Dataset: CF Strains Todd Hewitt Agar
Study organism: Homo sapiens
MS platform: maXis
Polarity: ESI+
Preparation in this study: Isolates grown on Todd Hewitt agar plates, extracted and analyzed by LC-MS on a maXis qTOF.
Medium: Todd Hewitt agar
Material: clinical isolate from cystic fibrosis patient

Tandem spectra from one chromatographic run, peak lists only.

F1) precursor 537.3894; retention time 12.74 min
m/z & I \\
90.9793 & 10 \\
102.0881 & 11 \\
115.0766 & 8 \\
118.9276 & 8 \\
131.1635 & 8 \\
173.1353 & 9 \\
176.0647 & 13 \\
251.1254 & 9 \\
282.2765 & 10 \\
301.1224 & 10 \\
311.1147 & 9 \\
452.5508 & 9 \\
515.8528 & 9 \\
537.3909 & 100 \\

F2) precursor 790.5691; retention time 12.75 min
m/z & I \\
130.1568 & 12 \\
177.1155 & 12 \\
184.8870 & 12 \\
195.0013 & 10 \\
251.0876 & 12 \\
279.0610 & 10 \\
279.0876 & 11 \\
303.1404 & 11 \\
323.0433 & 12 \\
346.3112 & 10 \\
379.2399 & 11 \\
448.0059 & 11 \\
742.3134 & 12 \\
790.5696 & 100 \\

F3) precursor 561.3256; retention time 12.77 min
m/z & I \\
121.1039 & 14 \\
133.0814 & 13 \\
176.0652 & 14 \\
282.2798 & 19 \\
287.9930 & 15 \\
288.9486 & 14 \\
359.1600 & 16 \\
426.9808 & 16 \\
457.2759 & 18 \\
515.3206 & 26 \\
537.8618 & 14 \\
559.3839 & 86 \\
559.5229 & 26 \\
561.3232 & 100 \\

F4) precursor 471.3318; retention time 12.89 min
m/z & I \\
100.0769 & 18 \\
101.0877 & 17 \\
135.0018 & 13 \\
175.0392 & 12 \\
228.2046 & 14 \\
231.7801 & 19 \\
257.0224 & 15 \\
268.8160 & 14 \\
326.8102 & 15 \\
372.1590 & 14 \\
373.6945 & 12 \\
402.1825 & 17 \\
413.2529 & 11 \\
471.3288 & 100 \\

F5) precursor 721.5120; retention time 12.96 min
m/z & I \\
117.0938 & 4 \\
495.2599 & 15 \\
551.3335 & 11 \\
552.3300 & 5 \\
607.3918 & 9 \\
608.4022 & 8 \\
663.4640 & 11 \\
664.4631 & 10 \\
685.4426 & 100 \\
685.5387 & 7 \\
686.4410 & 11 \\
703.4384 & 6 \\
718.5652 & 5 \\
719.5581 & 5 \\

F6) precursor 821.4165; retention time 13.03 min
m/z & I \\
111.0539 & 5 \\
158.0972 & 6 \\
488.3411 & 10 \\
632.6763 & 6 \\
685.4426 & 100 \\
685.5912 & 6 \\
686.4401 & 50 \\
687.3940 & 5 \\
687.4529 & 17 \\
688.4559 & 8 \\
703.4504 & 8 \\
735.4843 & 5 \\
818.6489 & 7 \\
819.6554 & 8 \\

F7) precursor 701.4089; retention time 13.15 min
m/z & I \\
141.1580 & 14 \\
158.9596 & 33 \\
159.9601 & 15 \\
190.1309 & 16 \\
200.9489 & 22 \\
226.9504 & 100 \\
250.8341 & 17 \\
313.2803 & 16 \\
423.9793 & 16 \\
430.9187 & 14 \\
431.0448 & 15 \\
437.2704 & 18 \\
467.1853 & 15 \\
701.4057 & 60 \\

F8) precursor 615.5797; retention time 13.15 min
m/z & I \\
115.0837 & 11 \\
165.0868 & 10 \\
175.9571 & 9 \\
176.0721 & 13 \\
211.0224 & 10 \\
216.9216 & 25 \\
226.9541 & 17 \\
227.9568 & 9 \\
278.1204 & 9 \\
282.1764 & 8 \\
568.4267 & 11 \\
612.3943 & 10 \\
612.8962 & 10 \\
615.5766 & 100 \\

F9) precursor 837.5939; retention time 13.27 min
m/z & I \\
129.1192 & 17 \\
158.9650 & 15 \\
208.9434 & 16 \\
226.9509 & 19 \\
274.9709 & 16 \\
301.1148 & 40 \\
362.9250 & 19 \\
429.9409 & 14 \\
496.8118 & 15 \\
537.4866 & 100 \\
538.4955 & 42 \\
573.8494 & 14 \\
584.3979 & 15 \\
837.6028 & 23 \\
